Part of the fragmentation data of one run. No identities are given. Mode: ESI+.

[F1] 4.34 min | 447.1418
443.181 42
402.859 45
379.259 38
369.157 60
354.225 88
341.247 57
340.174 87
313.217 95
298.835 78
279.130 53
266.832 57
258.133 38
253.181 60
241.062 48
233.076 60
199.149 100
197.119 50
191.080 57
171.113 80
158.919 80
157.091 70
147.128 53
147.020 88
146.107 53
133.924 77
119.083 48
109.104 58
97.065 73

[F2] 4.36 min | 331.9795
319.081 30
317.066 72
307.091 27
304.106 56
302.076 34
301.083 50
289.090 27
287.055 53
277.102 27
276.104 38
274.091 85
272.888 38
259.071 33
246.092 46
244.078 37
244.019 38
239.950 30
236.066 32
231.054 33
218.096 100
216.077 36
215.070 26
214.050 26
206.074 26
202.068 39
201.068 28
182.050 27
156.988 39

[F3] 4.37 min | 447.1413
445.262 68
410.187 54
391.252 100
391.192 29
303.224 63
300.900 37
296.974 37
293.182 34
274.884 54
262.033 39
239.180 71
224.968 71
214.924 54
199.153 59
198.990 49
195.060 64
166.074 68
160.019 8
157.103 86
144.937 76
133.103 58
105.063 64
103.057 64

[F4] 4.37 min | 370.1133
336.856 40
311.159 38
306.306 48
296.129 46
282.111 35
278.134 37
268.115 40
265.125 35
250.925 51
241.850 37
236.080 54
232.903 58
214.910 46
191.100 49
189.092 35
178.938 48
174.070 42
170.990 38
165.095 49
160.890 62
158.074 42
151.081 47
145.067 51
144.057 38
135.082 100
121.067 50
119.091 58
112.093 34

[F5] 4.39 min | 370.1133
313.182 48
311.178 54
311.129 45
296.141 44
284.129 47
280.141 48
265.126 53
249.125 36
248.934 54
248.840 40
225.052 53
216.992 44
197.097 45
192.116 50
189.090 67
175.074 55
159.075 38
159.052 99
158.074 100
155.047 63
145.067 43
136.052 39
135.080 37
121.074 56
120.055 52
107.047 46
107.008 41
105.114 36

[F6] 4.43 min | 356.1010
331.218 39
297.147 47
294.124 38
282.124 37
275.944 43
275.091 39
274.016 45
267.102 37
266.127 46
265.128 54
253.118 40
251.096 46
250.103 36
214.936 69
207.935 37
201.096 48
189.176 58
180.100 49
175.074 43
174.070 46
159.081 48
158.062 38
144.055 43
135.079 45
125.846 36
123.101 37
121.065 100
102.021 47

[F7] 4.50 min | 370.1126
337.123 4
312.158 34
296.137 18
284.201 24
282.131 42
281.321 4
281.192 15
281.139 34
280.152 28
265.138 30
261.083 8
252.112 28
226.964 32
212.106 42
190.097 26
189.088 49
189.020 34
176.087 37
174.071 32
173.093 28
159.035 21
135.080 100
129.075 43
128.064 32
127.039 32
113.026 10

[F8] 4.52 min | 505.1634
494.452 72
470.264 100
429.854 38
428.860 79
414.049 96
410.828 70
356.036 79
318.001 60
287.127 74
269.077 94
263.162 64
239.960 81
239.732 11
237.991 96
160.978 66
146.001 98

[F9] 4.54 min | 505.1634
500.289 30
485.182 27
483.485 15
473.134 70
471.421 45
428.843 39
397.964 66
392.835 37
373.394 41
372.913 75
366.904 65
364.795 41
363.094 32
342.719 32
333.213 45
324.942 41
317.171 15
314.970 46
307.865 42
299.162 39
273.162 100
239.029 59
212.062 62
205.808 7
184.973 55
169.098 55
136.073 52
129.093 49

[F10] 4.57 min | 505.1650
463.533 87
451.186 65
427.217 67
418.264 62
389.278 88
361.242 67
336.053 58
331.849 73
330.194 58
322.032 93
311.167 60
308.851 65
293.124 55
292.018 58
291.103 53
269.123 58
261.123 63
261.057 53
252.172 72
250.175 75
233.061 82
219.149 67
214.959 100
214.099 73
189.085 85
163.982 57
155.064 58
135.074 77

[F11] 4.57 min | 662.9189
655.744 67
649.140 69
619.131 65
608.161 86
590.083 67
573.831 80
560.178 67
557.698 55
546.005 69
545.210 96
516.136 78
457.154 65
434.023 82
433.186 57
413.268 92
408.966 80
374.838 69
357.860 100
337.247 69
333.090 63
304.928 94
301.878 90
289.076 59
288.076 84
280.985 65
241.133 73
239.079 69
135.004 82

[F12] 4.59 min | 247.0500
201.130 8
196.090 6
175.114 5
174.100 29
173.096 100
172.087 9
171.078 9
159.078 13
158.073 92
157.064 23
156.089 6
155.086 17
154.075 11
153.070 7
147.083 5
146.103 6
145.100 29
144.056 9
143.082 8
141.071 8
131.083 9
130.077 8
129.073 20
128.063 20
117.071 7
116.058 8
115.056 11
103.055 10

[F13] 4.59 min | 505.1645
503.272 58
502.611 45
502.339 69
496.202 63
467.768 62
446.047 71
418.675 60
409.063 54
394.755 54
386.894 49
370.983 42
369.290 68
359.843 52
350.985 68
315.875 85
313.196 57
303.131 45
269.110 58
262.115 74
262.055 48
261.115 48
257.095 55
238.024 49
215.120 49
195.132 58
116.147 45
115.052 77
111.077 100

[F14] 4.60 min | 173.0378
170.020 4
160.083 39
158.073 55
157.060 47
156.968 45
155.096 13
141.066 34
140.065 45
131.093 34
130.076 44
129.069 100
129.050 31
128.071 35
127.048 40
116.055 26
115.054 29
112.958 42

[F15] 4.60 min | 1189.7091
1185.617 31
986.611 32
945.001 45
943.985 100
906.918 26
853.678 27
833.263 43
815.883 23
812.493 25
784.430 34
768.023 26
753.126 48
677.724 24
647.793 34
637.696 24
628.956 29
602.999 41
578.753 24
461.295 30
400.247 31
307.192 24
269.105 23
263.123 24
262.916 27
259.100 25
250.176 30
191.072 31
173.802 29

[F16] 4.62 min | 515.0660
513.223 18
495.174 9
457.290 11
455.279 10
448.999 14
430.003 14
417.084 11
287.124 13
274.893 4
272.125 15
271.126 13
270.178 5
270.112 29
269.114 100
268.190 12
267.148 7
264.963 17
258.968 15
255.060 15
254.875 12
225.153 14
212.196 18
177.105 10
164.944 5
148.004 13
139.173 6
119.046 21

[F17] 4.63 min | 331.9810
330.075 35
321.121 43
313.196 32
306.079 28
304.102 30
302.084 53
288.096 37
287.068 27
276.096 25
275.088 62
274.090 100
264.044 45
261.077 32
244.087 27
240.240 26
236.042 28
228.083 37
220.834 28
220.075 32
218.093 31
217.089 31
216.072 30
207.072 38
205.052 34
189.066 26
183.163 27
174.107 27
136.149 25

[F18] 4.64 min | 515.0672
491.809 18
478.508 16
389.034 14
387.215 18
354.165 17
351.040 21
351.014 19
322.156 17
322.049 17
321.096 16
294.731 24
287.127 17
283.996 17
276.973 26
271.977 15
270.123 16
270.097 15
269.194 18
269.116 100
267.877 22
266.176 14
266.147 17
250.827 16
250.175 14
224.911 18
195.101 27
174.101 33
136.010 19

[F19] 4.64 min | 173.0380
170.049 45
159.090 53
159.079 39
159.073 42
158.071 100
157.064 40
156.097 8
155.069 39
154.077 59
131.081 47
130.074 37
129.077 42
128.062 35
127.054 51
117.958 38
116.929 39
116.057 14
115.056 36
114.042 39
112.869 48
102.045 41

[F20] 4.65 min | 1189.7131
1117.743 19
1098.259 21
945.977 18
945.010 20
944.966 13
943.996 100
941.855 14
913.685 15
867.796 20
846.858 16
814.973 17
798.849 14
766.302 23
758.718 15
740.317 32
694.038 18
673.455 22
665.982 18
564.912 18
543.868 17
520.844 16
519.128 15
469.310 16
461.068 15
460.444 21
273.117 20
271.108 20
269.119 23

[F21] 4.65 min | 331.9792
317.065 75
317.043 65
304.100 85
302.076 57
300.216 49
290.072 55
288.086 75
286.086 69
286.059 58
274.102 81
273.085 58
263.071 49
262.074 58
261.070 48
260.174 46
260.081 63
257.056 100
246.099 60
244.086 86
229.046 86
218.095 68
218.075 77
217.076 75
216.075 60
196.884 83
189.074 69
179.108 78
164.921 49

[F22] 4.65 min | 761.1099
723.095 8
553.139 5
539.241 12
487.071 8
479.040 6
457.029 10
434.795 6
423.908 6
392.047 9
384.923 6
376.852 8
370.898 9
369.994 9
354.865 7
350.899 7
329.948 8
301.207 8
288.132 9
287.124 13
275.114 9
272.920 7
271.121 9
270.954 8
270.124 19
269.114 100
266.208 7
246.028 6
163.033 9

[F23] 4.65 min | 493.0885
491.310 15
349.156 14
328.918 11
317.097 14
273.068 17
253.045 14
252.159 17
251.192 15
251.054 19
250.179 100
249.150 13
248.158 16
247.133 15
217.083 12
200.943 11
192.113 18
179.900 14
175.106 13
173.097 86
172.093 14
165.003 23
146.106 18
145.098 19
130.074 24
127.048 21
121.089 15
115.054 15
114.842 11

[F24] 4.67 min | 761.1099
515.245 2
513.096 3
381.098 3
311.075 2
303.089 2
300.896 2
290.170 3
288.193 3
288.126 3
287.125 15
271.118 8
270.114 23
269.114 100
268.956 3
261.212 2
247.143 2
243.142 2
240.188 3
238.780 3
227.771 3
225.133 3
188.041 3
183.899 2
177.863 2
172.087 3
140.116 3
129.987 3
108.027 4

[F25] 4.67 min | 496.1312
342.991 5
294.215 6
252.184 8
251.180 21
250.175 63
248.139 14
247.130 18
244.304 6
229.124 5
225.978 6
222.042 5
205.138 5
202.124 5
201.149 6
187.112 5
175.104 11
174.101 20
173.094 100
159.077 10
158.067 9
155.083 7
154.999 5
147.121 6
145.100 13
129.075 7
117.958 6
117.116 5
105.053 6

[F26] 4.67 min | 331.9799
317.072 100
304.101 45
303.089 29
301.079 32
290.062 27
289.066 29
288.917 29
287.093 26
276.095 27
274.087 82
246.081 39
245.083 24
241.108 47
222.147 30
221.080 29
219.128 27
219.105 28
218.098 27
216.085 33
215.078 32
214.061 31
203.107 30
196.086 29
186.856 29
176.068 25
159.080 24
145.064 26
112.991 25

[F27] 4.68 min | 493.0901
401.155 2
308.899 3
291.168 3
251.180 6
250.176 29
248.137 6
247.132 15
247.102 3
202.130 2
201.128 8
198.984 2
174.103 9
173.096 100
169.039 2
167.085 3
159.076 2
158.072 6
157.063 3
155.086 3
146.106 7
145.099 9
134.016 3
122.920 3
117.070 3
113.986 3
108.929 3
108.087 2
102.053 2

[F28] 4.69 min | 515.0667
484.395 9
436.111 9
435.011 10
313.104 13
306.097 11
303.089 10
290.086 12
288.130 8
287.130 31
286.150 9
285.077 10
273.110 11
270.123 58
270.067 9
269.115 100
268.189 16
255.072 11
248.786 11
225.114 13
215.073 10
206.045 8
203.140 10
192.801 10
189.115 11
173.095 10
131.143 11
122.911 10
96.897 10

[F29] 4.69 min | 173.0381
159.082 28
159.015 7
158.074 77
157.095 14
157.061 50
155.081 30
154.074 18
153.070 19
147.051 15
146.099 15
145.098 23
143.051 18
141.064 20
140.059 16
140.034 14
131.086 26
130.072 9
129.071 100
129.027 20
128.064 42
127.933 18
127.053 23
117.069 18
115.051 20
114.046 17
108.023 20
105.033 14
103.052 20

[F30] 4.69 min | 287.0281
274.006 29
254.018 10
231.102 50
221.048 37
201.025 31
183.113 21
182.821 36
175.140 38
174.135 24
173.870 12
173.131 34
173.097 100
161.097 36
159.078 32
158.071 86
147.111 36
136.942 12
117.129 47
105.077 46

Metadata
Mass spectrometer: maXis
Run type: standard
Method: Bruker maXis qTOF, C18, positive ESI, data-dependent MS/MS
Extract: methanol
Material: 3-Methoxy-dictamnine-4-(2,3,4-trimethoxy)-benzoic acid
Data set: Pretwick Phytochemical Library (NIH)
Accession: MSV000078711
